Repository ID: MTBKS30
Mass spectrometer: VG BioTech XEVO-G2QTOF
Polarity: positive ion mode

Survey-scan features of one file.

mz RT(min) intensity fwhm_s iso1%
198.146 1.03 3.4e2 6 -
151.037 1.03 1.3e2 4 -
157.014 1.05 5.4e2 3 -
405.005 1.05 2.8e2 4 -
332.126 1.05 1.7e2 3 -
144.983 1.05 1.6e2 9 -
287.077 1.05 1.4e2 4 -
109.024 1.05 1.4e2 3 -
113.965 1.05 1.3e2 4 -
172.060 1.06 3.4e2 7 -
126.971 1.06 1.3e2 4 -
172.982 1.07 1.5e2 4 -
241.149 1.07 1.4e2 2 -
277.036 1.08 2.5e2 3 -
396.033 1.08 2.4e2 1 -
244.084 1.08 3.4e2 3 -
344.093 1.08 3.0e2 9 -
189.039 1.09 4.2e2 5 -
141.960 1.09 3.5e2 5 -
130.967 1.09 2.1e2 1 -
233.979 1.09 1.5e2 3 -
128.951 1.09 3.8e2 4 -
124.039 1.09 2.4e2 2 -
353.070 1.09 1.5e2 1 -
361.054 1.10 3.1e2 2 -
286.914 1.10 2.4e2 3 -
285.910 1.10 2.3e2 3 -
89.024 1.10 1.3e2 7 -
145.049 1.11 2.0e2 1 -
223.064 1.11 1.7e2 2 -
351.077 1.11 3.1e2 2 -
134.042 1.11 1.6e2 2 -
102.055 1.11 1.5e2 3 -
114.972 1.11 1.5e2 1 -
138.051 1.11 1.4e2 4 -
286.910 1.11 1.3e2 3 -
361.057 1.12 3.0e2 4 -
172.978 1.12 2.4e2 6 -
171.030 1.12 1.8e2 2 -
193.924 1.12 1.8e2 2 -
256.080 1.12 1.5e2 5 -
254.966 1.12 1.5e2 2 -
277.969 1.12 2.9e2 3 -
302.062 1.12 2.1e2 3 -
159.946 1.12 1.7e2 1 -
262.093 1.12 1.6e2 2 -
246.089 1.12 1.4e2 1 -
175.022 1.13 2.5e2 5 -
210.924 1.13 1.9e2 1 -
182.986 1.13 1.3e2 2 -
263.015 1.13 5.4e2 4 -
160.059 1.13 4.0e2 3 -
307.092 1.13 3.0e2 2 -
189.039 1.13 4.2e2 1 -
130.967 1.13 3.1e2 2 -
144.104 1.13 2.1e2 1 -
308.132 1.13 1.2e2 4 -
198.150 1.14 5.0e2 14 -
205.951 1.14 4.8e2 5 -
344.088 1.14 3.9e2 1 -
277.973 1.14 2.0e2 2 -
241.156 1.14 1.9e2 1 -
98.982 1.14 1.8e2 2 -
259.964 1.14 1.6e2 1 -
308.099 1.14 1.5e2 2 -
230.987 1.14 1.4e2 6 -
246.097 1.15 3.3e2 1 -
84.046 1.15 2.0e2 3 -
285.911 1.15 1.4e2 2 -
133.049 1.15 1.2e2 3 -
143.035 1.15 2.4e2 2 -
130.051 1.15 1.9e2 6 -
193.927 1.15 1.6e2 2 -
361.048 1.15 1.5e2 3 -
189.036 1.15 2.3e2 2 -
116.066 1.15 1.6e2 2 -
186.956 1.15 1.5e2 2 -
144.097 1.16 1.7e2 2 -
113.960 1.16 3.3e2 1 -
146.081 1.16 3.3e2 5 -
244.088 1.16 1.9e2 1 -
72.083 1.16 1.7e2 1 -
275.070 1.16 1.4e2 3 -
202.952 1.17 5.2e2 4 -
198.147 1.17 4.5e2 4 -
142.087 1.17 2.1e2 5 -
246.092 1.17 1.2e2 3 -
72.080 1.18 1.6e2 2 -
259.962 1.18 1.8e2 3 -
115.036 1.18 1.7e2 4 -
263.052 1.18 1.6e2 4 -
84.043 1.18 1.5e2 6 -
146.078 1.19 3.3e2 4 -
308.135 1.19 2.9e2 2 -
101.023 1.19 2.5e2 5 -
98.982 1.19 1.6e2 3 -
110.010 1.19 1.4e2 6 -
193.920 1.19 1.2e2 2 -
118.086 1.19 6.6e2 3 -
174.075 1.19 2.1e2 7 -
153.126 1.19 1.7e2 3 -
367.102 1.19 1.6e2 4 -
246.097 1.19 1.8e2 5 -
128.950 1.22 5.4e2 12 -
124.039 1.22 3.9e2 4 -
142.084 1.22 2.4e2 6 -
382.056 1.22 1.6e2 3 -
117.935 1.22 1.4e2 4 -
152.056 1.22 1.3e2 4 -
139.004 1.22 2.9e2 3 -
307.100 1.23 1.8e2 2 -
206.103 1.23 1.7e2 6 -
161.968 1.23 1.2e2 6 -
256.082 1.23 2.2e2 4 -
277.038 1.24 2.2e2 1 -
130.008 1.24 1.5e2 1 -
146.094 1.24 2.3e2 2 -
163.940 1.24 1.6e2 2 -
143.033 1.24 1.9e2 2 -
116.071 1.24 1.6e2 2 -
335.942 1.25 2.5e2 2 -
343.916 1.25 1.7e2 4 -
223.060 1.25 1.9e2 1 -
145.047 1.25 1.7e2 3 -
210.920 1.25 1.6e2 2 -
279.096 1.25 1.3e2 1 -
130.966 1.25 5.3e2 4 -
189.039 1.25 3.2e2 6 -
113.963 1.25 2.5e2 3 -
135.944 1.25 1.8e2 4 -
215.139 1.26 3.6e2 3 -
130.048 1.26 2.6e2 1 -
146.090 1.26 2.0e2 2 -
201.954 1.26 2.4e2 1 -
437.970 1.26 1.2e2 4 -
135.949 1.26 1.2e2 2 -
291.953 1.27 3.0e2 3 -
263.959 1.27 2.4e2 2 -
277.030 1.27 2.1e2 5 -
98.984 1.27 2.9e2 1 -
202.953 1.27 2.9e2 1 -
130.050 1.27 1.6e2 5 -
210.927 1.28 1.2e2 1 -
172.061 1.28 2.0e2 4 -
101.059 1.28 2.0e2 3 -
97.027 1.28 1.5e2 2 -
153.127 1.28 1.5e2 3 -
160.060 1.29 3.4e2 6 -
153.077 1.29 1.6e2 3 -
246.101 1.29 1.4e2 2 -
160.058 1.29 6.1e2 2 -
70.065 1.29 5.1e2 2 -
130.964 1.29 3.0e2 4 -
352.042 1.29 3.1e2 3 -
322.035 1.29 2.5e2 2 -
393.985 1.29 1.6e2 5 -
337.086 1.30 3.4e2 4 -
166.086 1.30 3.1e2 3 -
241.076 1.30 2.0e2 2 -
308.103 1.30 1.6e2 2 -
177.040 1.30 1.5e2 2 -
263.018 1.30 1.8e2 2 -
523.174 1.31 5.1e2 1 -
100.039 1.31 4.5e2 6 -
204.086 1.31 1.7e2 5 -
325.116 1.31 1.2e2 3 -
344.139 1.32 2.1e2 2 -
172.057 1.32 1.8e2 5 -
307.077 1.32 2.8e2 2 -
223.065 1.32 1.6e2 4 -
220.118 1.32 1.5e2 2 -
174.072 1.32 1.5e2 2 -
150.055 1.33 4.0e2 2 -
220.115 1.33 2.6e2 4 -
210.923 1.33 1.4e2 3 -
343.114 1.34 4.2e2 3 -
143.125 1.34 2.1e2 3 -
148.060 1.34 1.7e2 5 -
315.003 1.34 1.5e2 6 -
442.158 1.34 4.7e2 2 -
182.079 1.34 3.3e2 5 -
133.032 1.34 1.9e2 2 -
147.029 1.34 1.9e2 4 -
142.086 1.34 1.8e2 7 -
576.092 1.34 1.3e2 3 59
150.059 1.35 3.9e2 3 -
344.135 1.35 3.8e2 3 -
241.076 1.35 2.7e2 4 -
442.147 1.35 2.3e2 4 -
280.998 1.35 1.6e2 2 -
300.049 1.35 6.3e2 4 -
172.979 1.35 1.5e2 6 -
226.071 1.36 5.4e2 5 -
211.064 1.36 4.0e2 4 -
343.119 1.36 3.0e2 3 -
305.967 1.36 2.3e2 5 -
242.982 1.36 2.0e2 3 -
333.017 1.36 1.9e2 4 -
323.972 1.36 1.7e2 4 -
277.071 1.36 1.6e2 4 -
